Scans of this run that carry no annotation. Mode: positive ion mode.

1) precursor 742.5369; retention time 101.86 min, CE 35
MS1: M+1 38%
{"mass": [603.4126, 601.8891, 727.5340],
 "I": [100.00, 9.55, 2.71]}

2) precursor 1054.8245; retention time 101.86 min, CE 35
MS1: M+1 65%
{"mass": [601.7157, 601.0398, 599.3165, 737.4320, 735.4244, 736.5930],
 "I": [100.00, 44.41, 4.13, 2.68, 2.42, 2.26]}

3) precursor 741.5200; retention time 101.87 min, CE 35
{"mass": [600.5249, 599.5098, 313.0783],
 "I": [100.00, 11.91, 2.29]}

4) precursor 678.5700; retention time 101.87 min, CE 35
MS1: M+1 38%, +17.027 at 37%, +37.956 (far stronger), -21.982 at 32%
{"mass": [661.3284, 660.4952, 659.5444, 620.2026, 482.3941, 635.4124, 464.0870, 463.4252, 436.4493, 520.5770, 589.4709, 326.4000, 349.3134, 519.6046, 220.8215, 545.4842, 634.3946, 488.2239],
 "I": [100.00, 74.17, 64.75, 37.60, 27.54, 26.46, 21.37, 21.00, 18.35, 17.81, 17.13, 17.10, 16.70, 16.33, 14.81, 12.41, 11.87, 11.55]}

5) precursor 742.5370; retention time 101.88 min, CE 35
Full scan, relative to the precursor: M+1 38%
{"mass": [602.6364, 601.7311],
 "I": [100.00, 34.67]}

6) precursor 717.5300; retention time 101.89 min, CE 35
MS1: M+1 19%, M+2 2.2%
{"mass": [575.5267, 576.6028],
 "I": [100.00, 10.98]}

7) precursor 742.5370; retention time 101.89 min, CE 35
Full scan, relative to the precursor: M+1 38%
{"mass": [603.6290, 602.6517, 601.6064, 712.8866, 446.4751],
 "I": [100.00, 34.81, 15.59, 2.99, 2.64]}

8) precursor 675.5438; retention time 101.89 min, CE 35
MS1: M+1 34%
{"mass": [657.4603, 658.6179, 535.5717, 659.5639, 572.4163, 587.5269, 609.4739, 457.7888, 602.9536, 340.2615, 414.4138, 475.6577, 621.4637],
 "I": [100.00, 49.88, 18.98, 8.86, 8.34, 8.25, 4.64, 4.58, 2.83, 2.63, 2.53, 2.18, 2.01]}

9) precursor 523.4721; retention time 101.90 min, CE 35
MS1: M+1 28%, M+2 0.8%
{"mass": [211.0398, 239.1136, 507.3690, 506.4746, 212.0890, 221.1158, 151.0456, 183.2256, 267.0694, 164.8936, 239.9337, 450.9065, 314.1682],
 "I": [100.00, 64.89, 37.82, 9.37, 8.18, 7.94, 4.88, 4.22, 3.54, 3.37, 2.85, 2.64, 2.24]}

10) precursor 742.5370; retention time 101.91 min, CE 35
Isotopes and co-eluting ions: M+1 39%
{"mass": [602.5693, 601.5096],
 "I": [100.00, 46.36]}

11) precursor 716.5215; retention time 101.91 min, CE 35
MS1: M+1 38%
{"mass": [575.5139, 576.5231],
 "I": [100.00, 10.75]}

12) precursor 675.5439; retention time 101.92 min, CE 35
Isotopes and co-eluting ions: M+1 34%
{"mass": [657.4514, 658.6203, 535.5292, 588.5109, 573.7148, 477.5552, 228.7855, 666.6129, 289.1884, 377.0751, 599.2642, 337.3719, 527.0152, 391.4547, 449.5477, 328.3247, 592.3831, 460.2351],
 "I": [100.00, 83.98, 45.80, 21.67, 19.47, 9.80, 9.29, 9.00, 8.00, 7.95, 7.81, 6.46, 6.19, 5.69, 5.68, 5.06, 3.64, 3.62]}

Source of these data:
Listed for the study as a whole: food metagenome, blank sample
Mass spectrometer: LTQ-FT (Thermo Fisher Scientific)
Sample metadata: organism: food metagenome; food: Cheeses (processed)
Title: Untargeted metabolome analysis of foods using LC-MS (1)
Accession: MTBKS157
